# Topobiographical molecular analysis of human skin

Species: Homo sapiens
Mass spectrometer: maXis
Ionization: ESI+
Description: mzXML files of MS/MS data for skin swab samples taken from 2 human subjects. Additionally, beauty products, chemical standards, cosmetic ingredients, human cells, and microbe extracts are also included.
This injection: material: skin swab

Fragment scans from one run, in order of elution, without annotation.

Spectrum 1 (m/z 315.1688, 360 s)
strong (>30%): 315.1687 149.0585
medium (5-30%): 177.0889 175.0089 105.0336
weak (<5%): 313.2126 313.1585 263.2339 150.0614 106.0389

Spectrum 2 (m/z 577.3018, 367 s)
strong (>30%): 577.3005 177.0904
medium (5-30%): 377.1946 178.0946 111.0427 105.0325
weak (<5%): 317.1287 255.1557 124.0474 106.0365

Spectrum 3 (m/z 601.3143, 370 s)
strong (>30%): 601.3193 201.1112
medium (5-30%): 365.1334 111.0422 101.0589
weak (<5%): 598.3245 529.2494 401.2134 202.1139 129.0517

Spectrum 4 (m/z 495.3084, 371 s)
strong (>30%): 273.1683
medium (5-30%): 477.2960 348.1068 337.1387 274.1755 201.1154 183.0972 111.0429
weak (<5%): 265.0832 109.1048

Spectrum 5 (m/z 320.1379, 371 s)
strong (>30%): 320.1349 318.2093 318.1807 303.2294 299.6706 284.1084 250.0836 217.1136 106.0359 105.0344

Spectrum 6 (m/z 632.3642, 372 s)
strong (>30%): 632.3637 616.3401 615.3354 337.1019
medium (5-30%): 543.2836 337.2036 201.1112 129.0536 111.0439 101.0590

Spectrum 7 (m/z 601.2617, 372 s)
strong (>30%): 601.2592 365.1344
medium (5-30%): 599.3277 598.3227 584.3484 377.1978 366.1417 205.0782 201.1071 177.0922

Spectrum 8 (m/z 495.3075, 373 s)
strong (>30%): 273.1683
medium (5-30%): 495.3129 477.2947 337.1401 275.1751 274.1691 265.0833 201.1109 183.0999 111.0441

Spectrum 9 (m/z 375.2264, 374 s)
strong (>30%): 375.2258
medium (5-30%): 235.0692
weak (<5%): 279.2137 263.1468 237.1204 181.0990 177.1689 163.0680 153.0868 103.0155

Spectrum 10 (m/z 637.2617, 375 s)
strong (>30%): 637.2604
medium (5-30%): 635.4460 634.2736 378.1923 365.1255 337.1022 177.0910 163.0782 105.0319
weak (<5%): 359.2215

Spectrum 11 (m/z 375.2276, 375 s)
strong (>30%): 375.2249
medium (5-30%): 235.0691
weak (<5%): 373.1961 355.2831 355.2293 252.2073 177.0876 139.1486 105.0320 104.9715

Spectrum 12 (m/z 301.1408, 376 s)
strong (>30%): 301.1396
medium (5-30%): 299.0625 177.0892 105.0317
weak (<5%): 299.2784 283.0306 261.1414 245.0754 231.1156 178.0918

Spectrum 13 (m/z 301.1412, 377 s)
strong (>30%): 301.1400
medium (5-30%): 177.0901
weak (<5%): 299.0597 297.0613 281.1637 281.0503 245.0784 179.1006 178.0921 105.0310

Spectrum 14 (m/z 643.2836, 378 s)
strong (>30%): 365.1346
medium (5-30%): 367.2439 366.1371
weak (<5%): 381.1208 368.2467 367.1368 365.1839

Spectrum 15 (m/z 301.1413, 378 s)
strong (>30%): 301.1395
medium (5-30%): 299.0592 177.0908
weak (<5%): 281.0512 266.9968 245.0749 225.0426 209.0087 106.0379 105.0338

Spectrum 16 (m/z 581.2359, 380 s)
strong (>30%): 581.2330 301.1404
medium (5-30%): 432.2115 338.1028 233.1481 213.1624 172.1297 150.0652 140.0223 125.0974

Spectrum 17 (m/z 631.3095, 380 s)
strong (>30%): 631.3070
medium (5-30%): 337.1027
weak (<5%): 353.2012 338.1115 319.2268 227.1281 191.1060 177.0908 119.0493 111.0427

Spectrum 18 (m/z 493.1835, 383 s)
strong (>30%): 493.1806
medium (5-30%): 491.2988 401.1355 344.1339 305.2475 177.0910 149.0608 125.0968 111.0417 105.0329

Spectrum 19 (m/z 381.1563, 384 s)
strong (>30%): 381.1554 379.1487
medium (5-30%): 379.1989 293.0955 279.0725 275.0790 257.0702 177.0882 165.0873 105.0328

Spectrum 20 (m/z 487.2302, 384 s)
strong (>30%): 487.2289
medium (5-30%): 485.3367 469.3195 177.0915
weak (<5%): 485.2559 466.3532 173.1273 142.0764 141.1159 141.0262

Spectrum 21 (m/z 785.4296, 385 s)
strong (>30%): 785.4278
medium (5-30%): 782.4830 782.4130 577.3032 573.2963 513.2554 438.1412 201.1115 178.0952 177.0909

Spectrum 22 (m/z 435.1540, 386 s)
strong (>30%): 433.2594 419.3275 257.2300 239.1409 223.1367 177.0875 150.9945 149.0586 149.0246 105.0339

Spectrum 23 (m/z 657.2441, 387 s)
strong (>30%): 657.2421
medium (5-30%): 178.0938 177.0894 123.0438 105.0325
weak (<5%): 642.5004 621.4611 379.1963 365.1339 337.1035

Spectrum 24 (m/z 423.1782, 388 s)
strong (>30%): 423.1772
medium (5-30%): 421.2829 420.2798 177.0899 105.0321
weak (<5%): 301.2023 279.2303 263.2411 195.0761 178.0950

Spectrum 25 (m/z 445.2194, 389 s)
strong (>30%): 445.2170
medium (5-30%): 443.3342
weak (<5%): 337.2441 334.0243 315.2451 309.0840 287.1526 243.1516 212.1360 177.0914

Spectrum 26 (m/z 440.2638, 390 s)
strong (>30%): 177.0905
medium (5-30%): 422.3542 421.3470 349.1660 324.1282 239.1494 178.0939 133.0856 109.1034 105.0316

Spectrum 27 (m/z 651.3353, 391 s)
strong (>30%): 651.3339
medium (5-30%): 648.9268 337.1039
weak (<5%): 649.4763 649.4328 640.9257 630.3702 401.2198 338.1065 111.0449

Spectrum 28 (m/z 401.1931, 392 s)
strong (>30%): 401.1913
medium (5-30%): 399.3071
weak (<5%): 354.1172 348.2083 293.1501 212.0782 201.1116 199.0727 177.0904 137.0574

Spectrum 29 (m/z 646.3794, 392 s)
strong (>30%): 646.3757 630.3567 629.3521
medium (5-30%): 637.9425 631.3597 365.1320 215.1249 177.1144 163.0731 111.0430

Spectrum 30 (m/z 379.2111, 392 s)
strong (>30%): 177.0898 105.0323
medium (5-30%): 360.2756 287.1863 257.1680 215.0695 196.1243 195.1178 178.0952 129.0538

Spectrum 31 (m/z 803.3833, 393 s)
strong (>30%): 803.3812
medium (5-30%): 789.3748 681.3375 578.2988 577.2993 540.3947 495.2651 441.2068 163.0729 105.0337

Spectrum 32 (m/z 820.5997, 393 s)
strong (>30%): 820.5986
medium (5-30%): 818.5901 817.4596 805.6002 804.5810 133.0844
weak (<5%): 817.3926 297.8974 225.0715 177.1134

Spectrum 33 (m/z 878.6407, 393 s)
strong (>30%): 878.6423
medium (5-30%): 875.5161 875.4289 863.6424 862.6091 551.6735 361.1782 245.2093 225.0208 145.0997

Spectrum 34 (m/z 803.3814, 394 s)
strong (>30%): 803.3810
medium (5-30%): 577.3023 546.2376 545.2310 441.2055 111.0423 105.0321
weak (<5%): 427.1916 423.2045 177.0858

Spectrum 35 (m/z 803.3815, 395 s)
strong (>30%): 803.3807
medium (5-30%): 177.0897
weak (<5%): 577.3090 545.2305 481.2406 428.1902 399.1744 259.1523 201.1145 178.0913

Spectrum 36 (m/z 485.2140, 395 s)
strong (>30%): 485.2127 163.0747
medium (5-30%): 466.3774 465.3781 284.1789 283.1709 271.2583 177.0900 133.0858 105.0333

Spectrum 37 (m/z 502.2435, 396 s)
strong (>30%): 177.0896 163.0743 105.0324
medium (5-30%): 364.1851 363.1779 164.0766 106.0355
weak (<5%): 499.2309 178.0929 123.0440

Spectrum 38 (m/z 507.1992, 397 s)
strong (>30%): 507.1971
medium (5-30%): 177.1112 163.0727 105.0329
weak (<5%): 385.1537 331.1319 221.1371 199.1243 164.0779 133.0856

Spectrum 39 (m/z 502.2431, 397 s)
strong (>30%): 177.0907 163.0739 105.0332
medium (5-30%): 472.2946 364.1892 363.1797 178.0946 164.0793 133.0826 123.0427

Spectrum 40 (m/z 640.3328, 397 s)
strong (>30%): 640.3278 378.2010 377.1968 301.1627 177.0905 133.0837 105.0306
medium (5-30%): 637.4343 627.4689 429.3659

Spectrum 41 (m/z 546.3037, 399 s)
strong (>30%): 473.2708 428.2383 401.2172 328.6895 328.1869 273.1693 228.1308 201.1116 129.0540 111.0427

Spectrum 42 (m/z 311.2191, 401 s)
strong (>30%): 311.2173
medium (5-30%): 309.2013
weak (<5%): 293.2537 266.2456 255.1395 183.1371 110.1052 106.0339 105.0392 95.0846

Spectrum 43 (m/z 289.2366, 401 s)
strong (>30%): 171.1367
medium (5-30%): 244.0401 232.1383 172.1414 172.0410 169.1690 141.1609 139.1110 112.1192 107.0678

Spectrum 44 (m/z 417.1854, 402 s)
strong (>30%): 417.1841
medium (5-30%): 275.0776 257.0685 177.0904 105.0324
weak (<5%): 385.1153 361.0928 201.1109 185.0101 111.0439

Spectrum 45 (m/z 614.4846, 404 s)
strong (>30%): 614.4833 597.4548
medium (5-30%): 598.4589 415.2518 325.1987 315.2873 177.1108 133.0854
weak (<5%): 271.2648 183.2086

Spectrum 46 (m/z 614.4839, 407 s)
strong (>30%): 614.4835 597.4553
medium (5-30%): 598.4587 415.2538 265.1633 221.1335 177.1108 177.0924 133.0843
weak (<5%): 315.2866

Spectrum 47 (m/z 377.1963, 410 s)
strong (>30%): 377.1946 195.1211 177.0900
medium (5-30%): 133.0845 129.0533 111.0432 105.0322
weak (<5%): 269.2098 123.0457 106.0349

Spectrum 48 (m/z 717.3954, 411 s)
strong (>30%): 717.3926
medium (5-30%): 513.2651 495.2539 201.1083
weak (<5%): 577.2375 514.2667 496.2581 474.2678 295.1484 111.0432

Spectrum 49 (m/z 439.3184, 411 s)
strong (>30%): 421.3498 239.1473 227.1025
medium (5-30%): 422.3546 367.2553 299.1638 209.0923 163.1300 145.1205 133.0857

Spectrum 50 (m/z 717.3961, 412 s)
strong (>30%): 717.3942
medium (5-30%): 514.2674 513.2662 495.2549
weak (<5%): 474.2775 441.2105 274.1695 201.1118 137.0364 111.0429

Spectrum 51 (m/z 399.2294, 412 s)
strong (>30%): 177.0903
medium (5-30%): 178.0911 123.0432 105.0327
weak (<5%): 397.2367 396.3704 384.1026 201.1106 179.0952 106.0354

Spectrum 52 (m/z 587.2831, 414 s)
strong (>30%): 587.2817
medium (5-30%): 177.0893
weak (<5%): 377.1935 263.1308 179.0916 178.0918 171.1033 123.0432 111.0415 105.0328

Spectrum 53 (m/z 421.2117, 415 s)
strong (>30%): 421.2091
medium (5-30%): 281.0526 239.1475 177.0886 133.0839 105.0319
weak (<5%): 387.2503 240.1484 195.1195 183.2075

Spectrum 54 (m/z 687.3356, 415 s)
strong (>30%): 687.3344
medium (5-30%): 143.1050
weak (<5%): 651.4484 597.3203 545.2333 421.2140 378.1932 227.1235 177.0911 105.0326

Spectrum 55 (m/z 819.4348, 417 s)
strong (>30%): 421.2105 177.0902
medium (5-30%): 817.4042 422.2136 281.0541 178.0935 105.0318
weak (<5%): 423.2119 400.2245 123.0441

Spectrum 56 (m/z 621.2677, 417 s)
strong (>30%): 621.2654
medium (5-30%): 619.4354 445.3652 221.1150 163.0744 105.0323
weak (<5%): 618.3052 427.1852 178.0974 164.0800

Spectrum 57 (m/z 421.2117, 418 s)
strong (>30%): 421.2098
medium (5-30%): 281.0563 177.0889 105.0326
weak (<5%): 419.2843 282.0527 239.1491 178.0918 154.0292 106.0365

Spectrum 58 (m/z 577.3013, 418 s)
strong (>30%): 575.4111 397.3454 377.1934 255.1597 177.0886 105.0326
medium (5-30%): 415.3582 398.3508 378.2010 201.1136

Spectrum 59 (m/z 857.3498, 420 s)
strong (>30%): 857.3478 177.0894
medium (5-30%): 178.0925 105.0327
weak (<5%): 629.3165 578.2988 493.2708 124.0462 111.0417 106.0377

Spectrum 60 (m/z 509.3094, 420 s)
strong (>30%): 509.3057
medium (5-30%): 507.3453 507.2894 295.2222 255.2322 234.1478 191.1047 177.1159 177.0891
weak (<5%): 485.8064

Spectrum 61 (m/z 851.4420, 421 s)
strong (>30%): 851.4383 377.1944
medium (5-30%): 849.5594 835.3632 378.1973 177.0894 105.0324
weak (<5%): 847.4865 807.9871 491.2568

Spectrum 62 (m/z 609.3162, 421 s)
strong (>30%): 609.3124 163.0744 105.0319
medium (5-30%): 445.3643 377.1972 221.1201 201.1069 177.0901 111.0422 106.0338

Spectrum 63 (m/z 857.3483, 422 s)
strong (>30%): 857.3494 417.1841
medium (5-30%): 854.5877 418.1860 377.2000 258.1843 245.1500 215.1524 177.0875 117.0541

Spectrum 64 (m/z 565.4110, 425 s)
strong (>30%): 565.4080
medium (5-30%): 562.3759 557.3889 556.8953 546.3654 545.3696 527.3506 327.2533 273.1655 133.0839

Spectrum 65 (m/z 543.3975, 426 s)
strong (>30%): 543.3964 535.3847 534.8826
medium (5-30%): 537.3585 535.8881 437.2755 327.2488 273.1699 201.1099 129.0546

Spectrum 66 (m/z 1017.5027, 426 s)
strong (>30%): 1017.5010
medium (5-30%): 1015.4852 1013.5459 745.3450 641.3090 599.2827 495.2636 273.1684 201.1107 177.0898

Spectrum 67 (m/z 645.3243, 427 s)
strong (>30%): 645.3224
medium (5-30%): 629.4709 365.1340 221.1543 177.0875 105.0324
weak (<5%): 643.2488 377.2027 366.1500 213.1100

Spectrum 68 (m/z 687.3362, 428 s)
strong (>30%): 687.3329
medium (5-30%): 177.0900 105.0317
weak (<5%): 685.3178 525.2480 510.4100 505.2447 365.1363 123.0415 111.0442

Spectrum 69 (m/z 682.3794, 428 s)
strong (>30%): 682.3799 377.1944 365.1350 177.0884
medium (5-30%): 523.2598 401.2141 343.2065 337.1024 201.1102 105.0317

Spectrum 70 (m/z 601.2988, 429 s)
strong (>30%): 601.3029
medium (5-30%): 398.1509 365.1272 315.2240 309.1994 217.1107 201.1102 189.1324 178.1009 177.0948

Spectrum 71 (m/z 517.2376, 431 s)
strong (>30%): 517.2366 177.0891
medium (5-30%): 457.1773 441.1865 273.1676 201.1103 178.0930 141.1126 111.0429 105.0331

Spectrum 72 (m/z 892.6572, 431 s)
strong (>30%): 892.6525 889.4554
medium (5-30%): 890.4608 617.2980 581.3802 369.1930 133.0856 105.0287
weak (<5%): 877.6368 875.6289

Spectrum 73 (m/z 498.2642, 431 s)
strong (>30%): 201.1106 177.0891
medium (5-30%): 496.3808 473.2775 401.2111 273.1692 228.1328 178.0923 111.0436 105.0325

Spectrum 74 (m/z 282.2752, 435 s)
strong (>30%): 282.2777 265.2490 247.2392
medium (5-30%): 248.2463 170.1513 142.1215 128.1036 125.1317 111.0794 98.1053

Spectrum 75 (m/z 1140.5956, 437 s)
strong (>30%): 1140.5957 201.1106 177.0898
medium (5-30%): 823.4114 402.2215 401.2152 377.1950 255.1586 183.0979 111.0430

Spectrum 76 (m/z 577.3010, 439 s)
strong (>30%): 577.2998 341.2677 177.0907 111.0440 105.0328
medium (5-30%): 559.3820 541.3740 415.2303 273.1690 178.0914

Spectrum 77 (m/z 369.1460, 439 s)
strong (>30%): 369.1447
medium (5-30%): 275.0785 257.0681 177.0901 105.0329
weak (<5%): 361.0930 239.0574 179.0002 178.0938 167.0007

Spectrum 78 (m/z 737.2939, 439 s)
strong (>30%): 737.2923
weak (<5%): 395.0530 394.0717 391.1763 377.1930 273.1740 237.1481 177.0901 143.1022 105.0341

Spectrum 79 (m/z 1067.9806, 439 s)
strong (>30%): 718.8104 718.3106 369.1461
medium (5-30%): 719.8149 719.3135 561.2003 370.1479 177.0900
weak (<5%): 371.1402 370.6504

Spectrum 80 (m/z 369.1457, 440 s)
strong (>30%): 369.1450
medium (5-30%): 361.0933 257.0679 177.0888 105.0321
weak (<5%): 281.0684 275.0774 239.0567 215.0188 123.0419

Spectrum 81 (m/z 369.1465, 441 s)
strong (>30%): 369.1459 177.0899
medium (5-30%): 367.3039 367.1371 366.1437 361.0881 346.2225 263.0660 203.0207 105.0337

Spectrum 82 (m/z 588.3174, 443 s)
strong (>30%): 178.0957 177.0892 105.0329
medium (5-30%): 571.2847 555.3818 450.2531 449.2552 378.1922 377.1956 123.0462

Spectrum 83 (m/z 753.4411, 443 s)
strong (>30%): 753.4393 365.1352
medium (5-30%): 366.1389 251.0453
weak (<5%): 641.3117 481.2733 347.3165 201.1094 163.0727 111.0439

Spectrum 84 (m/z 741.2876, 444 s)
strong (>30%): 741.2880 401.2157 369.2949 365.1327
medium (5-30%): 738.3135 367.1428 366.1396 255.1943 177.0927 129.0519

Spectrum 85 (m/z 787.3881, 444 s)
strong (>30%): 413.1827 251.0462
medium (5-30%): 787.3846 400.1707 399.1676 398.1931 397.1898 377.1853 273.0274 252.0487

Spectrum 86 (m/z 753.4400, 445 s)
strong (>30%): 365.1346
medium (5-30%): 753.4388 366.1382 347.3144 251.0452 163.0733
weak (<5%): 391.2019 364.3393 343.1532

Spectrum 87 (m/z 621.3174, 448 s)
strong (>30%): 621.3148
medium (5-30%): 417.1864 177.0896 105.0327
weak (<5%): 481.1583 418.1922 379.2015 377.1930 233.0770 111.0430

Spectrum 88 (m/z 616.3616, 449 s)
strong (>30%): 377.1946 177.0901
medium (5-30%): 600.3378 599.3372 405.2388 378.1974 265.0825 178.0924 111.0423 105.0326

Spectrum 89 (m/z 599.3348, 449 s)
strong (>30%): 377.1942 177.0906
medium (5-30%): 596.3837 378.1984 265.0836 111.0433 105.0318
weak (<5%): 597.3871 405.2403 178.0916

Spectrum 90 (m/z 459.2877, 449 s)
strong (>30%): 319.1299 145.1215
medium (5-30%): 459.2872 457.3492 320.1338 307.9723 263.0663 175.0141
weak (<5%): 201.0326 146.1246

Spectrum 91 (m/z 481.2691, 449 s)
strong (>30%): 481.2687
medium (5-30%): 466.3876 341.1119 251.0448
weak (<5%): 431.1718 413.1806 382.1531 342.1174 326.9836 260.9389

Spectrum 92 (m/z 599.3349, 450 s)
strong (>30%): 377.1946 177.0899
medium (5-30%): 401.2150 378.1975 265.0816 201.1113 178.0932 111.0432 105.0331
weak (<5%): 477.3002

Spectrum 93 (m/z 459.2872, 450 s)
strong (>30%): 319.1291 145.1214
medium (5-30%): 459.2848 320.1317 263.0649 175.0133 146.1253
weak (<5%): 457.3044 415.1897 193.0238

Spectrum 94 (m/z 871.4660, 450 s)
strong (>30%): 481.2683 341.1119
medium (5-30%): 482.2723 342.1155 185.1140
weak (<5%): 483.2711 196.9980 146.9794

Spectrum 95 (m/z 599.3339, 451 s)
strong (>30%): 377.1945 177.0900
medium (5-30%): 596.3848 379.2005 378.1985 273.1679 201.1122 111.0427 105.0327
weak (<5%): 401.2154

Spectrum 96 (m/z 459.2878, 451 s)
strong (>30%): 459.2870 319.1296 145.1218
medium (5-30%): 320.1333 263.0683 175.0148
weak (<5%): 457.3061 415.1913 201.0306 146.1243

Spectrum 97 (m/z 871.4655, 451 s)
strong (>30%): 482.2711 481.2683 341.1122
medium (5-30%): 342.1143 185.1143
weak (<5%): 483.2729 247.0676 196.9955

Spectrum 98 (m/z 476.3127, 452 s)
strong (>30%): 459.2861 319.1288 145.1210
medium (5-30%): 461.2856 460.2882 320.1313 175.0136
weak (<5%): 263.0676 251.0509 146.1229

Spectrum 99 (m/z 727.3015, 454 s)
strong (>30%): 338.1056 337.1035
medium (5-30%): 727.2928 724.4234 723.4278 339.1085
weak (<5%): 481.2677 337.1966 253.0382 251.0516

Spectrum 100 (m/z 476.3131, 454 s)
strong (>30%): 459.2858 319.1295 145.1204
medium (5-30%): 461.2906 460.2881 320.1312 175.0150
weak (<5%): 473.2944 201.0303 146.1220

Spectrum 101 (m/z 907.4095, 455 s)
strong (>30%): 907.4088
medium (5-30%): 903.4583 545.2325 463.2260 345.1285 251.0428 177.0895 163.0734 111.0434 105.0319

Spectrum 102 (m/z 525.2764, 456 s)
strong (>30%): 385.1173 135.0790 107.0485
medium (5-30%): 387.2089 386.1211 291.0753 200.1715 199.1673 145.1219 136.0811

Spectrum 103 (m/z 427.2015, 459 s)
strong (>30%): 427.1994 273.0277
medium (5-30%): 274.0308
weak (<5%): 411.3536 291.0397 254.0565 253.0486 252.0479

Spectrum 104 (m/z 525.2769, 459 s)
strong (>30%): 385.1187 135.0798
medium (5-30%): 523.3574 387.2121 386.1212 291.0775 225.0768 145.1204 136.0824 107.0486

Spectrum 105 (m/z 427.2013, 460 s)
strong (>30%): 273.1140
medium (5-30%): 313.3034 307.3567 291.1309 275.1177 274.1170 254.1336 253.1331 252.1280 241.1868

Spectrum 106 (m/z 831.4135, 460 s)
strong (>30%): 428.3381 427.3345
medium (5-30%): 513.3991 430.4222 430.3436 429.3381 406.3453 405.3477 251.1251 177.1495

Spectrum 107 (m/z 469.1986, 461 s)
strong (>30%): 457.4654 428.4750 427.4672 379.3480 361.3236 275.2544 177.2017 123.1200 105.0985
medium (5-30%): 466.7073

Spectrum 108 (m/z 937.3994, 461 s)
strong (>30%): 774.5279 643.8763 577.6719 486.4922 485.9953 476.9897 470.9929 469.4964 219.2633 177.2028

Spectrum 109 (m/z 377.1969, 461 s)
strong (>30%): 178.2057 177.2010 105.0970
medium (5-30%): 297.2379 195.2520 183.2187 179.2031 151.1899 142.1638 123.1240

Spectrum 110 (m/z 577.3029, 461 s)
strong (>30%): 571.7749 221.2749 177.2027 105.1000
medium (5-30%): 575.7582 571.2681 377.4459 317.9109 251.8202 123.1196

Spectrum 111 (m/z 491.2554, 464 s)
strong (>30%): 177.1455
medium (5-30%): 489.4895 474.4526 473.4476 319.2267 266.2179 248.2056 178.1488 145.1640 105.0660

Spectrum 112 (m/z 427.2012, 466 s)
strong (>30%): 427.1997 273.0261
weak (<5%): 425.3307 308.2606 307.2589 291.0353 278.1645 274.0319 253.0523 252.0508

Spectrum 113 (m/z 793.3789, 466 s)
strong (>30%): 793.3771
medium (5-30%): 791.5292 177.0890 105.0328
weak (<5%): 790.5281 789.4205 773.5050 341.2654 129.0533 111.0434

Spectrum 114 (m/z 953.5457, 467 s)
strong (>30%): 953.5437
medium (5-30%): 841.4181 681.3819 641.3112 441.2115 273.1657
weak (<5%): 495.2520 481.2749 183.1014 111.0434

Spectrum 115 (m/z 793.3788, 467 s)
strong (>30%): 793.3721 791.5363 701.4380 111.0437
medium (5-30%): 790.5292 773.4999 723.4235 629.3534 341.2704 177.0901

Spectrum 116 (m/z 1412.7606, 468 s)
strong (>30%): 1412.7595 401.2165 377.1948 201.1107 177.0903
medium (5-30%): 577.2982 378.1978 273.1680 255.1570 183.1009

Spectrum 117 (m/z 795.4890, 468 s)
strong (>30%): 795.4852
weak (<5%): 793.3790 792.5320 723.4346 709.4125 669.3433 523.2861 509.2997 251.0509 129.0550

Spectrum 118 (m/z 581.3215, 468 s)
strong (>30%): 581.3203
medium (5-30%): 579.3831 503.3825 423.2780 223.1391 178.0909 177.0900 123.0406 106.0364 105.0317
